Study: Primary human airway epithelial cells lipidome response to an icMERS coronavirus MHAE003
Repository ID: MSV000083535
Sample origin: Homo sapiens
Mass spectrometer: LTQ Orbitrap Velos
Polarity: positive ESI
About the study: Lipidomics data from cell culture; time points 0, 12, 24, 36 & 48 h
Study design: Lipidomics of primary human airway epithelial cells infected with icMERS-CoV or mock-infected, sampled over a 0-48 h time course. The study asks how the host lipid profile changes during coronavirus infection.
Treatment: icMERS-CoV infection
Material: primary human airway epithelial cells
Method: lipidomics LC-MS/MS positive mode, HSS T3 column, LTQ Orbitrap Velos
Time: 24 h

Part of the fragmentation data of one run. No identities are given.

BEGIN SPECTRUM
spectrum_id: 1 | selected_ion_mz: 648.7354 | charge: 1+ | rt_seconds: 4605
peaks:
340.393 = 1; 648.736 = 100
END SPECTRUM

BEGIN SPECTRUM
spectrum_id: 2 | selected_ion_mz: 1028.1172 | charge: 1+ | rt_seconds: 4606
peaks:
109.959 = 20; 184.073 = 59
238.188 = 19; 247.885 = 23
250.283 = 15; 272.214 = 23
485.492 = 20; 551.425 = 20
699.303 = 19; 711.295 = 24
770.388 = 18; 894.055 = 20
1028.127 = 100
END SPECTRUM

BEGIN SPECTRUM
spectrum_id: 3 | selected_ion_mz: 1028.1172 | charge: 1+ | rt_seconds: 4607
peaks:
552.975 = 9; 567.630 = 8
791.614 = 8; 867.582 = 10
954.067 = 9; 968.953 = 16
971.208 = 30; 976.338 = 11
993.208 = 11; 994.116 = 13
998.941 = 26; 1010.514 = 23
1011.187 = 78; 1012.168 = 100
END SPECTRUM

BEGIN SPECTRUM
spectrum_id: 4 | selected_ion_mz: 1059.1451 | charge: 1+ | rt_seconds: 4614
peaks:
802.964 = 3; 999.329 = 3
1006.365 = 6; 1024.131 = 4
1032.491 = 3; 1041.409 = 20
1042.329 = 100
END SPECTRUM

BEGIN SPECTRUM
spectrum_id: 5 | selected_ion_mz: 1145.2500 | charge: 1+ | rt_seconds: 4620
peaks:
751.735 = 10; 808.919 = 11
892.791 = 29; 893.718 = 19
924.802 = 11; 1041.255 = 12
1047.399 = 12; 1074.587 = 13
1090.226 = 14; 1091.328 = 15
1097.690 = 16; 1108.394 = 12
1127.451 = 100; 1129.598 = 14
END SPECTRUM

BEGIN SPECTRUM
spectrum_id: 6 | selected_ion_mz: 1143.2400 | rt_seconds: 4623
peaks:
343.427 = 14; 634.934 = 13
645.103 = 15; 775.047 = 13
808.792 = 14; 867.256 = 17
891.861 = 18; 939.963 = 13
1081.546 = 21; 1083.124 = 23
1085.437 = 16; 1111.531 = 27
1125.511 = 100; 1126.407 = 18
END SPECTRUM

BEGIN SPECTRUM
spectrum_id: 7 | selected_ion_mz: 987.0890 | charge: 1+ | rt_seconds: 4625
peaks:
687.817 = 6; 926.986 = 3
968.422 = 9; 969.366 = 29
970.202 = 100
END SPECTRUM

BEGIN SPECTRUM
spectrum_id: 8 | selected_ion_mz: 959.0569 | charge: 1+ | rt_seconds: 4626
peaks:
603.643 = 3; 631.520 = 6
646.876 = 15; 647.885 = 9
657.818 = 3; 659.684 = 13
687.787 = 5; 899.089 = 3
924.174 = 7; 940.234 = 5
941.282 = 56; 942.226 = 100
943.177 = 4
END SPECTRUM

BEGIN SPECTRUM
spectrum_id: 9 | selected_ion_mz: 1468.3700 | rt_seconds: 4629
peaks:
553.857 = 11; 750.949 = 8
875.595 = 23; 917.198 = 8
960.035 = 8; 1022.135 = 9
1062.289 = 9; 1173.134 = 9
1213.810 = 18; 1259.444 = 8
1295.331 = 9; 1449.682 = 14
1451.071 = 28; 1451.718 = 100
END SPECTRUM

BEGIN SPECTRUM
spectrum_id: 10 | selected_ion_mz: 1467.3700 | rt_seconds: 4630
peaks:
381.387 = 9; 529.577 = 8
817.992 = 9; 886.024 = 11
954.157 = 9; 1022.197 = 8
1056.482 = 10; 1185.524 = 7
1232.372 = 7; 1294.467 = 12
1300.442 = 10; 1404.889 = 7
1449.873 = 12; 1450.733 = 100
END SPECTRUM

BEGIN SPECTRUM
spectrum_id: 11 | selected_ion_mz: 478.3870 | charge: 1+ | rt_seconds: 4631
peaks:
337.386 = 24; 393.429 = 9
402.413 = 6; 415.391 = 10
416.348 = 7; 418.176 = 23
419.168 = 19; 420.171 = 26
420.799 = 9; 442.481 = 11
443.360 = 19; 448.245 = 6
460.456 = 100; 461.428 = 76
END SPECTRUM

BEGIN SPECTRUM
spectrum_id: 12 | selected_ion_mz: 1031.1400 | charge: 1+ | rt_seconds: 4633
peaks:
337.059 = 7; 662.867 = 8
797.728 = 7; 927.277 = 6
933.221 = 6; 944.704 = 7
945.630 = 8; 947.780 = 11
971.709 = 31; 985.209 = 8
995.164 = 16; 1010.955 = 7
1013.171 = 51; 1014.227 = 100
END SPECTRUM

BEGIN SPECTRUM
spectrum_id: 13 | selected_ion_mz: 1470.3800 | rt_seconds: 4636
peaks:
873.021 = 10; 895.398 = 10
914.526 = 8; 1167.484 = 8
1230.422 = 7; 1382.791 = 9
1390.758 = 7; 1411.556 = 8
1414.853 = 10; 1440.544 = 8
1451.599 = 23; 1452.726 = 40
1453.671 = 100; 1454.508 = 12
END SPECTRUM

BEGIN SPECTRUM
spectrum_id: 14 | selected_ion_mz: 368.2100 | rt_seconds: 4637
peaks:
132.101 = 100; 310.241 = 4
350.402 = 13; 351.253 = 11
END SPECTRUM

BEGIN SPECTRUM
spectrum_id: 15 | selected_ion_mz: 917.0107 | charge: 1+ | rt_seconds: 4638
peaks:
282.314 = 1; 296.330 = 3
300.325 = 14; 328.357 = 1
338.377 = 3; 352.393 = 6
356.388 = 27; 899.001 = 4
917.012 = 100
END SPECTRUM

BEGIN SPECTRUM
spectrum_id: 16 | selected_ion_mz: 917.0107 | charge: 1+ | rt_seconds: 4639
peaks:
300.359 = 30; 829.791 = 5
899.201 = 100; 900.205 = 67
END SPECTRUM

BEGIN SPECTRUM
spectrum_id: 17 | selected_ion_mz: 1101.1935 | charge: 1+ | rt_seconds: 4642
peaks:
1048.518 = 3; 1083.337 = 8
1084.386 = 100
END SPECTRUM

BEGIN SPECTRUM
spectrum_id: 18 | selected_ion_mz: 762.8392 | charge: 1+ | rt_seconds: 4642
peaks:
184.073 = 78; 185.076 = 15
186.077 = 6; 338.377 = 5
356.388 = 100; 762.844 = 10
END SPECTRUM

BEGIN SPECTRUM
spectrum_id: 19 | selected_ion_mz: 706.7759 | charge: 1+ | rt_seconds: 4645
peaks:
184.073 = 90; 185.076 = 3
268.299 = 4; 282.315 = 97
300.325 = 4; 310.345 = 6
324.361 = 4; 338.377 = 100
538.590 = 5; 548.611 = 17
576.642 = 69; 578.657 = 17
594.653 = 21; 706.779 = 24
END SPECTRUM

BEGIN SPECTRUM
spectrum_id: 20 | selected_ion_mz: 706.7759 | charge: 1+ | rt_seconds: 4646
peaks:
184.023 = 16; 282.312 = 36
296.303 = 7; 300.331 = 9
338.392 = 63; 538.709 = 13
548.721 = 24; 576.780 = 100
577.807 = 14; 578.808 = 26
594.772 = 18; 618.821 = 9
688.719 = 13; 689.716 = 12
END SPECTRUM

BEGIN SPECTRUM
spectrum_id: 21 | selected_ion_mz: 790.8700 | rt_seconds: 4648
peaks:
300.316 = 100; 300.929 = 4
338.391 = 4; 605.634 = 36
772.752 = 8; 773.845 = 8
END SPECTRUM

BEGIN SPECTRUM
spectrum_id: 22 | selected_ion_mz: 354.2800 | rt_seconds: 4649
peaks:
103.060 = 100; 118.119 = 32
175.066 = 68; 336.400 = 10
337.268 = 36
END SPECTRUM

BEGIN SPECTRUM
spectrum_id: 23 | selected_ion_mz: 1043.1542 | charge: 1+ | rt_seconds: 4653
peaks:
723.796 = 8; 743.899 = 6
744.670 = 7; 788.650 = 6
790.657 = 6; 831.494 = 6
956.894 = 7; 957.892 = 13
982.859 = 11; 987.247 = 6
1008.377 = 9; 1013.460 = 6
1025.204 = 100; 1026.291 = 80
END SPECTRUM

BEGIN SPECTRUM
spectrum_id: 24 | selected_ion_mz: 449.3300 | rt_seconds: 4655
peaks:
95.085 = 88; 97.100 = 70
106.059 = 41; 109.073 = 47
109.101 = 100; 111.117 = 59
123.117 = 100; 141.103 = 48
142.081 = 45; 179.028 = 69
188.023 = 49; 203.899 = 53
300.181 = 51
END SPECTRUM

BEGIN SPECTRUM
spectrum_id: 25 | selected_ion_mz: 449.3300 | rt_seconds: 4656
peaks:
237.210 = 6; 291.172 = 15
349.339 = 12; 364.284 = 10
365.221 = 6; 389.231 = 14
390.302 = 6; 391.387 = 20
393.281 = 6; 413.433 = 9
431.435 = 100; 432.389 = 20
433.250 = 10; 440.853 = 7
END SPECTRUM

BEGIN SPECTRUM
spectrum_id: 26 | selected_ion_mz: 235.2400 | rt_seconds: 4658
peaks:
118.154 = 100; 132.113 = 9
136.161 = 3; 138.102 = 18
178.136 = 18; 192.972 = 11
217.238 = 8; 218.136 = 4
END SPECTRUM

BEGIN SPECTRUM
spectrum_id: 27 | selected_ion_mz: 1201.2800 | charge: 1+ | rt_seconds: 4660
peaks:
639.507 = 25; 831.470 = 32
950.885 = 22; 1060.377 = 27
1078.231 = 26; 1082.240 = 33
1100.622 = 36; 1116.515 = 55
1141.592 = 67; 1142.406 = 54
1143.368 = 66; 1157.172 = 32
1183.286 = 100; 1184.212 = 74
END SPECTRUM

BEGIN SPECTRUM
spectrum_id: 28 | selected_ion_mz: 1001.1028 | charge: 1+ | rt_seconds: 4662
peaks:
817.790 = 15; 838.889 = 13
839.884 = 10; 916.325 = 11
923.185 = 12; 940.990 = 18
941.910 = 64; 945.377 = 9
955.418 = 24; 958.049 = 15
966.164 = 19; 971.601 = 11
983.191 = 100; 984.300 = 89
END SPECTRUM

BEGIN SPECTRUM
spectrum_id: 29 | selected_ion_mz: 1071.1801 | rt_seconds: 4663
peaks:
723.454 = 9; 788.685 = 12
828.003 = 9; 908.905 = 14
947.409 = 8; 986.381 = 10
1011.051 = 19; 1011.925 = 10
1012.963 = 13; 1022.506 = 16
1035.230 = 9; 1036.177 = 20
1053.377 = 100; 1054.265 = 75
END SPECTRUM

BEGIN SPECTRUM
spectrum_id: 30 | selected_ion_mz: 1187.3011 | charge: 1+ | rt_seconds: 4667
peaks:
637.557 = 27; 665.948 = 28
738.699 = 23; 777.763 = 27
839.035 = 22; 966.112 = 27
1026.995 = 21; 1067.280 = 27
1115.341 = 36; 1129.234 = 56
1139.712 = 27; 1157.067 = 22
1169.444 = 100; 1170.990 = 34
END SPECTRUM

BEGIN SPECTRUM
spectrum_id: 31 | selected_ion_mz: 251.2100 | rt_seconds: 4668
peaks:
124.073 = 14; 133.108 = 4
139.146 = 12; 153.112 = 8
154.065 = 100; 179.113 = 17
180.077 = 6; 191.092 = 12
193.183 = 5; 194.116 = 20
205.222 = 4; 209.210 = 4
233.139 = 20; 234.149 = 14
END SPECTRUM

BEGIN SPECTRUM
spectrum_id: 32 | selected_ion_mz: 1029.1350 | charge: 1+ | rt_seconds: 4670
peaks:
841.019 = 5; 899.417 = 5
912.759 = 5; 922.747 = 10
944.179 = 11; 968.866 = 12
969.868 = 16; 970.839 = 5
983.262 = 6; 994.466 = 6
999.128 = 12; 1010.622 = 11
1011.364 = 47; 1012.311 = 100
END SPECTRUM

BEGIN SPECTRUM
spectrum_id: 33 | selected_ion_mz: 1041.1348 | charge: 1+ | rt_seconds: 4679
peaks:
100.114 = 3; 102.040 = 2
106.896 = 4; 139.942 = 3
264.118 = 2; 354.797 = 3
561.079 = 3; 675.510 = 4
747.433 = 3; 747.823 = 5
974.759 = 4; 1000.490 = 3
1041.138 = 100
END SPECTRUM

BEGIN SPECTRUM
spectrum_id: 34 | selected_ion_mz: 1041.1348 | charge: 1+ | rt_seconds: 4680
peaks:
435.404 = 10; 789.703 = 21
845.322 = 11; 955.883 = 9
981.387 = 11; 984.347 = 11
988.159 = 10; 996.434 = 13
1005.420 = 11; 1006.390 = 14
1010.882 = 13; 1013.270 = 9
1023.251 = 95; 1024.248 = 100
END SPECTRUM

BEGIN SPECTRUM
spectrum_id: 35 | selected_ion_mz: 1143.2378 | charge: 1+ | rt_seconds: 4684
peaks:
554.616 = 26; 597.312 = 32
750.342 = 38; 794.925 = 31
891.766 = 100; 976.990 = 21
989.217 = 20; 1002.187 = 28
1055.318 = 29; 1059.130 = 24
1067.319 = 35; 1107.314 = 21
1125.655 = 42; 1126.354 = 67
END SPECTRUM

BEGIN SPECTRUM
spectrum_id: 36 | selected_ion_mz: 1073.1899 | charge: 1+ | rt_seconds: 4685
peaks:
611.054 = 12; 615.631 = 10
711.847 = 11; 746.911 = 13
751.066 = 10; 891.256 = 9
973.631 = 9; 988.218 = 20
1013.704 = 26; 1015.146 = 9
1020.169 = 10; 1054.719 = 58
1055.478 = 61; 1056.383 = 100
END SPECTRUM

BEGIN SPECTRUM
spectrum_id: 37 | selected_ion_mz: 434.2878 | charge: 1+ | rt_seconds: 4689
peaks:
127.102 = 11; 290.317 = 13
320.973 = 21; 322.082 = 16
323.083 = 42; 325.060 = 23
335.248 = 20; 349.252 = 16
374.275 = 22; 376.274 = 37
392.257 = 11; 398.305 = 15
416.419 = 100; 417.313 = 72
END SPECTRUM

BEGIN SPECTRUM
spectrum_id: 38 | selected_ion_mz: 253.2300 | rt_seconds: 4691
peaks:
138.123 = 48; 139.111 = 20
140.139 = 13; 153.182 = 26
154.199 = 26; 156.153 = 6
178.214 = 22; 180.202 = 49
181.232 = 93; 195.205 = 11
196.241 = 78; 211.130 = 15
235.277 = 100; 236.235 = 47
END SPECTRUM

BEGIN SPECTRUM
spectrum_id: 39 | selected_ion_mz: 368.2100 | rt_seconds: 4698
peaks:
132.128 = 100; 308.277 = 4
309.193 = 3; 310.255 = 6
350.191 = 19; 351.330 = 9
END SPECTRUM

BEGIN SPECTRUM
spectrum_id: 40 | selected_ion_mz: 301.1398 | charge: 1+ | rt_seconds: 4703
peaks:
121.142 = 12; 136.105 = 13
138.164 = 10; 191.128 = 10
215.033 = 10; 217.265 = 14
223.103 = 11; 241.127 = 34
243.299 = 18; 245.303 = 10
255.198 = 15; 259.255 = 22
283.354 = 100; 284.321 = 34
END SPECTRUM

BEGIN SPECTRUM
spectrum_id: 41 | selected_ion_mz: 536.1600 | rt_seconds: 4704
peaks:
149.044 = 38; 167.055 = 17
221.083 = 9; 223.063 = 10
281.050 = 50; 299.061 = 100
320.918 = 11; 344.975 = 15
359.027 = 17; 415.035 = 51
417.856 = 32; 451.861 = 8
476.869 = 60; 503.105 = 7
END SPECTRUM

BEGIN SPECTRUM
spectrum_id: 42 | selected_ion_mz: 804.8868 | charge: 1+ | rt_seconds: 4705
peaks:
142.122 = 7; 146.981 = 7
184.073 = 76; 282.316 = 7
292.323 = 6; 296.330 = 33
300.325 = 79; 338.370 = 6
356.386 = 59; 479.674 = 8
545.253 = 7; 568.620 = 7
786.864 = 13; 804.891 = 100
END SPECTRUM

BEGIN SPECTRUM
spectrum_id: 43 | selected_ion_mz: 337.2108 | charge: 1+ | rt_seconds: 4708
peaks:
109.107 = 6; 179.058 = 11
207.119 = 5; 238.244 = 13
261.185 = 6; 265.332 = 7
277.227 = 16; 278.255 = 6
279.259 = 9; 280.308 = 12
293.236 = 6; 295.102 = 8
319.261 = 100; 320.324 = 9
END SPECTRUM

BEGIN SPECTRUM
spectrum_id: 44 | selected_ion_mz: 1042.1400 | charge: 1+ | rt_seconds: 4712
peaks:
593.471 = 12; 858.681 = 12
924.106 = 16; 958.135 = 15
958.892 = 17; 982.977 = 30
984.885 = 30; 985.997 = 11
990.287 = 16; 1001.217 = 11
1007.163 = 20; 1008.031 = 21
1025.215 = 100; 1026.353 = 97
END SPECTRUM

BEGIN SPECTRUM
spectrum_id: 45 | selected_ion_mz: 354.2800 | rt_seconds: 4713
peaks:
103.104 = 100; 118.111 = 26
175.149 = 65; 336.242 = 11
337.274 = 34
END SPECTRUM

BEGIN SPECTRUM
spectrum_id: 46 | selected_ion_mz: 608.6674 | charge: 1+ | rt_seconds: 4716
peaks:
296.382 = 20; 352.460 = 23
590.825 = 100; 591.839 = 46
END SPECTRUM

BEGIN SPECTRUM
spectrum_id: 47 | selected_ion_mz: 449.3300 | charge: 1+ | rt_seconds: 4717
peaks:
95.085 = 72; 97.101 = 64
104.010 = 45; 109.101 = 72
123.116 = 100; 137.133 = 51
149.021 = 47; 151.148 = 60
153.054 = 37; 166.802 = 45
254.080 = 36; 308.347 = 40
339.094 = 39; 409.832 = 42
END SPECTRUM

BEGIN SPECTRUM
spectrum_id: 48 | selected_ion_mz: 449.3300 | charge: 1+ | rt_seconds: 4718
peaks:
289.253 = 41; 291.239 = 98
333.272 = 33; 367.302 = 59
389.370 = 75; 390.417 = 48
391.314 = 95; 403.376 = 37
406.296 = 35; 407.452 = 47
413.467 = 77; 432.331 = 100
433.268 = 58; 440.023 = 34
END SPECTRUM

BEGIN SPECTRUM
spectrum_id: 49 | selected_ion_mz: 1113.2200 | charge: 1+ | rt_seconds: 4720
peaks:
490.765 = 19; 661.883 = 24
771.625 = 20; 849.042 = 30
860.830 = 49; 861.755 = 32
896.229 = 22; 1052.960 = 35
1053.668 = 20; 1054.276 = 21
1055.615 = 18; 1078.271 = 21
1083.566 = 28; 1095.611 = 100
END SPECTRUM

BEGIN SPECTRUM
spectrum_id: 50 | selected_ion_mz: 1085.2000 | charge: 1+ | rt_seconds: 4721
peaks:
99.099 = 3; 111.115 = 3
148.871 = 3; 184.073 = 100
594.845 = 4; 1067.430 = 3
1085.191 = 24
END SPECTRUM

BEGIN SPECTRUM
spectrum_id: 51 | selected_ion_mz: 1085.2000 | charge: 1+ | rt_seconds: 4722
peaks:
577.563 = 16; 802.704 = 12
832.921 = 35; 922.906 = 12
997.894 = 17; 1000.958 = 14
1011.629 = 12; 1022.335 = 14
1026.039 = 20; 1041.219 = 16
1050.440 = 23; 1067.254 = 100
1068.285 = 95; 1069.250 = 13
END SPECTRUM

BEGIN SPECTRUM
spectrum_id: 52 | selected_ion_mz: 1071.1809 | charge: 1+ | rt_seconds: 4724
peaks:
322.994 = 5; 876.699 = 5
908.806 = 5; 986.823 = 6
1010.594 = 7; 1011.208 = 18
1029.195 = 5; 1031.891 = 6
1035.266 = 11; 1036.115 = 7
1039.336 = 7; 1053.264 = 63
1054.254 = 100; 1055.262 = 5
END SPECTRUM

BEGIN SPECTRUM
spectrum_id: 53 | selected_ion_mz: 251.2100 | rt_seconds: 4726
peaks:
124.065 = 15; 133.079 = 4
139.082 = 9; 153.115 = 7
154.090 = 100; 154.962 = 5
179.211 = 16; 180.186 = 7
191.090 = 11; 193.173 = 7
194.147 = 26; 209.137 = 4
233.188 = 27; 234.148 = 18
END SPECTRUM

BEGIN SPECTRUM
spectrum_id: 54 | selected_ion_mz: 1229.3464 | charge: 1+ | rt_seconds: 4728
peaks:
724.741 = 21; 816.479 = 17
841.722 = 15; 945.654 = 35
1005.618 = 23; 1066.697 = 17
1151.509 = 19; 1171.492 = 44
1172.732 = 17; 1185.415 = 23
1191.380 = 17; 1193.514 = 15
1211.723 = 100; 1212.602 = 18
END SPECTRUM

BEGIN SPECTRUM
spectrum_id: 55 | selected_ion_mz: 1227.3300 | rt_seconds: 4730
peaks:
666.773 = 27; 817.956 = 16
947.403 = 19; 988.291 = 22
1007.185 = 27; 1010.807 = 15
1098.012 = 17; 1131.814 = 23
1142.634 = 63; 1167.565 = 15
1192.540 = 52; 1209.009 = 33
1209.869 = 100; 1211.396 = 28
END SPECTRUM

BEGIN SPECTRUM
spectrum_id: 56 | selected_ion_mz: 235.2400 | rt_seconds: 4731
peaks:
118.091 = 100; 132.134 = 9
136.117 = 4; 138.121 = 23
153.199 = 6; 165.155 = 3
175.138 = 4; 178.135 = 26
193.035 = 11; 217.148 = 13
218.222 = 5
END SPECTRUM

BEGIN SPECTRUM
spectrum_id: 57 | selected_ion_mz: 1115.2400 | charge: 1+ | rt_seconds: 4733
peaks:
481.383 = 58; 680.266 = 27
781.477 = 50; 790.708 = 25
815.038 = 38; 818.269 = 36
824.702 = 28; 863.619 = 63
971.099 = 31; 1038.178 = 43
1055.849 = 70; 1079.287 = 30
1082.678 = 26; 1097.315 = 100
END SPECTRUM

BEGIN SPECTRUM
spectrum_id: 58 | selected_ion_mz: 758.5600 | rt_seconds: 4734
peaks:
184.019 = 100; 281.007 = 28
341.055 = 6; 355.106 = 5
364.418 = 7; 429.236 = 12
503.210 = 30; 617.542 = 5
698.698 = 7; 699.790 = 7
700.635 = 6; 739.799 = 5
740.782 = 22; 741.589 = 12
END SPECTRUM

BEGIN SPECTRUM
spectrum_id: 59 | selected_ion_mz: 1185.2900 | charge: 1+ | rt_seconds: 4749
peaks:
595.954 = 14; 622.873 = 14
639.314 = 10; 677.766 = 11
746.603 = 17; 773.505 = 17
873.928 = 14; 1037.496 = 16
1095.143 = 14; 1100.560 = 18
1125.201 = 21; 1127.326 = 18
1167.306 = 70; 1168.362 = 100
END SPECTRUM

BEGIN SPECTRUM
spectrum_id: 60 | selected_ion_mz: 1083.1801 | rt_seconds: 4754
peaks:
605.761 = 12; 770.712 = 12
852.809 = 11; 938.076 = 10
954.207 = 10; 1023.361 = 27
1024.137 = 38; 1025.098 = 44
1040.189 = 9; 1047.191 = 20
1048.434 = 14; 1054.208 = 11
1065.432 = 100; 1066.463 = 44
END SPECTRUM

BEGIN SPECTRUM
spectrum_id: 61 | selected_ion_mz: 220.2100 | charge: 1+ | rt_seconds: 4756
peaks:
119.120 = 10; 139.132 = 14
160.026 = 60; 161.051 = 53
162.080 = 19; 163.117 = 54
164.145 = 83; 174.132 = 8
177.200 = 28; 178.224 = 17
192.152 = 25; 193.186 = 10
202.116 = 61; 203.119 = 100
END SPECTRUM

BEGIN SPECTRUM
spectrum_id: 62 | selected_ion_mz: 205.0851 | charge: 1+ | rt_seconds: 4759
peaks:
69.102 = 7; 105.103 = 10
109.104 = 6; 121.088 = 10
121.847 = 12; 127.151 = 11
149.095 = 91; 161.203 = 10
162.996 = 100; 164.070 = 40
187.179 = 16
END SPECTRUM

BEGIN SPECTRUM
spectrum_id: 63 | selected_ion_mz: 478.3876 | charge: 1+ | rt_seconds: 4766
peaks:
337.297 = 20; 391.285 = 14
393.271 = 31; 406.108 = 11
418.254 = 31; 419.279 = 42
420.377 = 27; 421.303 = 16
433.317 = 13; 435.433 = 13
442.445 = 14; 443.302 = 11
460.419 = 100; 461.335 = 77
END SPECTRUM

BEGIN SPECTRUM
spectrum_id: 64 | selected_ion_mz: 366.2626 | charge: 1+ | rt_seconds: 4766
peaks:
106.895 = 33; 121.100 = 30
154.119 = 100; 268.301 = 64
284.294 = 45; 287.142 = 25
328.770 = 30; 343.976 = 31
348.205 = 32
END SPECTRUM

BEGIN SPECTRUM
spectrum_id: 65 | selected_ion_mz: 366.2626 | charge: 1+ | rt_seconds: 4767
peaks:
210.219 = 7; 226.240 = 7
279.165 = 8; 281.225 = 7
288.254 = 8; 306.122 = 35
307.140 = 13; 308.197 = 31
309.105 = 15; 320.323 = 10
324.235 = 15; 331.380 = 8
348.344 = 100; 349.363 = 35
END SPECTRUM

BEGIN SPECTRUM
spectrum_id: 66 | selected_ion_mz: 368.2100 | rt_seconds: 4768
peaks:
132.111 = 100; 308.239 = 8
309.159 = 3; 311.165 = 3
326.180 = 4; 332.275 = 6
350.149 = 27; 351.264 = 8
END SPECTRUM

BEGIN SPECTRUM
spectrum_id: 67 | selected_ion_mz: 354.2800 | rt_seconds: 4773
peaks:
103.044 = 100; 118.092 = 24
175.048 = 66; 336.310 = 9
337.251 = 33
END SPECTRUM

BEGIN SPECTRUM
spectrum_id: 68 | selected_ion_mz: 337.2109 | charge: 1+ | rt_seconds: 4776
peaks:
178.997 = 8; 183.082 = 7
238.298 = 6; 253.000 = 6
277.200 = 19; 279.136 = 12
280.254 = 8; 291.283 = 5
295.311 = 13; 301.294 = 7
309.120 = 7; 319.193 = 100
320.254 = 14; 337.209 = 17
END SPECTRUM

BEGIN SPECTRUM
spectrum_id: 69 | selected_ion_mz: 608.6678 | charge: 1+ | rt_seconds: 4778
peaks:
296.420 = 22; 352.488 = 28
590.821 = 100; 591.795 = 49
END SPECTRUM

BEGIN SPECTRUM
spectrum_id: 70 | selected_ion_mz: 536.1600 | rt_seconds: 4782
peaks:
149.044 = 38; 167.055 = 16
221.083 = 9; 223.063 = 9
281.050 = 51; 299.061 = 100
320.918 = 8; 344.975 = 14
359.027 = 16; 415.035 = 52
417.856 = 24; 451.862 = 7
476.869 = 55; 503.106 = 9
END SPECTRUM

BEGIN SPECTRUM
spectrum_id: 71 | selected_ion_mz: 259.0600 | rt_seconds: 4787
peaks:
129.046 = 20; 162.100 = 100
185.143 = 53; 198.196 = 38
200.230 = 18; 201.215 = 18
202.168 = 18; 203.187 = 13
215.172 = 11; 217.076 = 29
229.227 = 23; 231.229 = 28
241.196 = 73; 242.189 = 32
END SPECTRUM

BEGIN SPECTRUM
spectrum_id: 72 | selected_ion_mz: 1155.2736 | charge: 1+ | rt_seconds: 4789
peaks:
289.119 = 20; 578.382 = 24
775.361 = 25; 790.933 = 20
796.695 = 20; 817.355 = 19
849.582 = 25; 962.823 = 22
985.502 = 42; 1073.417 = 37
1111.453 = 23; 1137.486 = 100
1138.255 = 29; 1143.468 = 24
END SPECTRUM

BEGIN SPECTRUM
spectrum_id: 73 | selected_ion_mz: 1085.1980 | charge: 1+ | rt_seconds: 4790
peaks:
125.000 = 5; 160.945 = 4
161.851 = 4; 184.073 = 100
195.940 = 4; 207.194 = 4
353.188 = 4; 386.352 = 4
538.837 = 6; 615.436 = 5
623.149 = 5; 708.269 = 4
785.534 = 5; 1085.194 = 31
END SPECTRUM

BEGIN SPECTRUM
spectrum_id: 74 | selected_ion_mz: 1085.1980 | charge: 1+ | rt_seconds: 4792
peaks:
641.598 = 11; 762.823 = 11
832.958 = 16; 922.968 = 12
999.907 = 24; 1000.619 = 22
1025.139 = 16; 1026.139 = 14
1028.181 = 12; 1042.061 = 17
1048.741 = 11; 1051.364 = 14
1067.251 = 100; 1068.504 = 79
END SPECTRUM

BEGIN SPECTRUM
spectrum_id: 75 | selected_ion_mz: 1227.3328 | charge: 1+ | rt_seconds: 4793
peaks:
366.159 = 18; 606.859 = 24
607.934 = 25; 649.238 = 17
667.595 = 29; 862.980 = 17
875.075 = 22; 879.746 = 18
1052.070 = 18; 1168.665 = 33
1169.426 = 16; 1182.765 = 16
1210.299 = 46; 1211.705 = 100
END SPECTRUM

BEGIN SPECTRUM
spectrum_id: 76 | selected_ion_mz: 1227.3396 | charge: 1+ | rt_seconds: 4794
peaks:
568.772 = 10; 998.114 = 12
1003.984 = 11; 1058.470 = 12
1108.288 = 12; 1127.293 = 10
1142.261 = 10; 1163.063 = 15
1165.378 = 11; 1167.301 = 11
1169.106 = 22; 1191.181 = 17
1209.077 = 10; 1210.456 = 100
END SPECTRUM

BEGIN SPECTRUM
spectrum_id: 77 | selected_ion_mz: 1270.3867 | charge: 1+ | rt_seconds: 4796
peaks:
571.345 = 9; 695.734 = 15
889.889 = 12; 902.647 = 12
959.259 = 9; 969.439 = 12
1053.402 = 13; 1149.377 = 10
1152.962 = 11; 1168.135 = 17
1186.633 = 11; 1235.345 = 11
1253.513 = 100; 1254.238 = 9
END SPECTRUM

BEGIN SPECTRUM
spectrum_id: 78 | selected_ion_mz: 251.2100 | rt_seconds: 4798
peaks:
98.061 = 4; 124.116 = 16
138.164 = 5; 139.078 = 11
153.138 = 10; 154.094 = 100
179.150 = 20; 180.168 = 8
191.113 = 16; 193.192 = 7
194.167 = 20; 209.122 = 6
233.193 = 31; 234.234 = 19
END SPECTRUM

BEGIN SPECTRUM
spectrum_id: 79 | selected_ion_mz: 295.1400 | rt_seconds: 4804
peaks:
138.154 = 6; 140.110 = 15
178.160 = 10; 180.196 = 26
181.120 = 23; 195.165 = 9
196.158 = 31; 235.196 = 10
237.213 = 9; 238.225 = 100
253.185 = 7; 259.236 = 6
277.240 = 53; 278.301 = 36
END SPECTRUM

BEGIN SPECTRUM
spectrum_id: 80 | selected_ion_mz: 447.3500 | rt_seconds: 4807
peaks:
97.128 = 6; 109.101 = 6
144.125 = 5; 149.023 = 100
192.940 = 5; 235.142 = 19
301.805 = 7; 316.726 = 7
317.827 = 6; 319.216 = 6
361.023 = 8; 409.774 = 6
END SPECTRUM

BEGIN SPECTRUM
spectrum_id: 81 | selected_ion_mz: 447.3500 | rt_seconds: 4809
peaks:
99.125 = 16; 141.113 = 63
148.986 = 7; 235.214 = 7
289.114 = 100; 307.175 = 40
362.097 = 4; 373.029 = 3
387.413 = 4; 389.385 = 8
429.432 = 21; 430.282 = 8
431.172 = 22
END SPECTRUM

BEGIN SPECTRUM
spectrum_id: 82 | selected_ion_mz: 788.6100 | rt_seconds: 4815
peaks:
184.020 = 100; 185.115 = 7
421.040 = 4; 552.767 = 26
603.661 = 61; 647.662 = 8
703.394 = 5; 728.707 = 7
729.560 = 6; 730.541 = 8
744.485 = 5; 769.931 = 8
770.805 = 24; 771.828 = 10
END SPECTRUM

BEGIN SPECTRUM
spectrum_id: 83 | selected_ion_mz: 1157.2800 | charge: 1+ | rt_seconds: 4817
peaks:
581.431 = 7; 648.592 = 7
767.606 = 12; 808.969 = 7
838.078 = 9; 974.979 = 10
997.068 = 8; 1025.590 = 10
1098.044 = 21; 1098.756 = 8
1127.168 = 8; 1139.065 = 18
1140.592 = 22; 1157.264 = 100
END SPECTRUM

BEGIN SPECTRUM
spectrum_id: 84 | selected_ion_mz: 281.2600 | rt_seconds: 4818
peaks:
164.169 = 11; 167.176 = 11
168.117 = 9; 181.220 = 54
182.218 = 33; 205.226 = 13
206.194 = 30; 207.156 = 39
221.112 = 20; 224.257 = 63
238.243 = 37; 245.287 = 14
263.312 = 100; 264.295 = 34
END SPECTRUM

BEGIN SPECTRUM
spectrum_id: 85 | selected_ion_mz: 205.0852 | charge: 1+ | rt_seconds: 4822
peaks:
104.139 = 6; 121.131 = 12
147.053 = 11; 149.035 = 100
163.050 = 53; 164.067 = 9
189.830 = 4
END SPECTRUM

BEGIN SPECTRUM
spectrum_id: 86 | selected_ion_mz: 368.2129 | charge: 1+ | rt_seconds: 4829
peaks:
132.096 = 100; 308.218 = 10
310.259 = 4; 349.430 = 3
350.314 = 17; 351.345 = 8
END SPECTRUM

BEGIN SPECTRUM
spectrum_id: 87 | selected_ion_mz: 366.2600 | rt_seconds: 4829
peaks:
92.060 = 20; 100.972 = 19
141.087 = 16; 149.130 = 21
154.120 = 100; 159.117 = 17
255.959 = 18; 297.764 = 22
308.336 = 20; 348.217 = 40
END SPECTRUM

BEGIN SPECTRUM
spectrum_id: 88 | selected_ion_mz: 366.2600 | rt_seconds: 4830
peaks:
154.109 = 26; 281.149 = 12
294.295 = 10; 306.229 = 27
307.207 = 14; 308.255 = 20
309.128 = 38; 320.137 = 7
321.080 = 10; 331.197 = 7
333.683 = 7; 338.069 = 10
348.307 = 100; 349.296 = 37
END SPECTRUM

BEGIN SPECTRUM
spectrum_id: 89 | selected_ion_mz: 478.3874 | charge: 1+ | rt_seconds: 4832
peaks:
95.085 = 4; 102.127 = 7
137.132 = 3; 167.992 = 7
263.900 = 7; 281.911 = 5
304.903 = 16; 322.914 = 37
360.837 = 38; 418.854 = 11
419.851 = 100; 437.862 = 3
END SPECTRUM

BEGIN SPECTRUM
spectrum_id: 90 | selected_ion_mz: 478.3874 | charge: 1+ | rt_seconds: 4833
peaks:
337.387 = 13; 379.215 = 8
393.143 = 24; 401.030 = 8
415.433 = 10; 418.334 = 26
419.100 = 24; 420.155 = 36
433.402 = 11; 442.287 = 11
443.374 = 10; 459.469 = 24
460.408 = 100; 461.352 = 84
END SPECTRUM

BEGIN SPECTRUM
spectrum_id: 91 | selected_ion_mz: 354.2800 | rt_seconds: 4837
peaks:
103.060 = 100; 118.110 = 29
175.092 = 68; 294.246 = 3
336.336 = 9; 337.261 = 31
END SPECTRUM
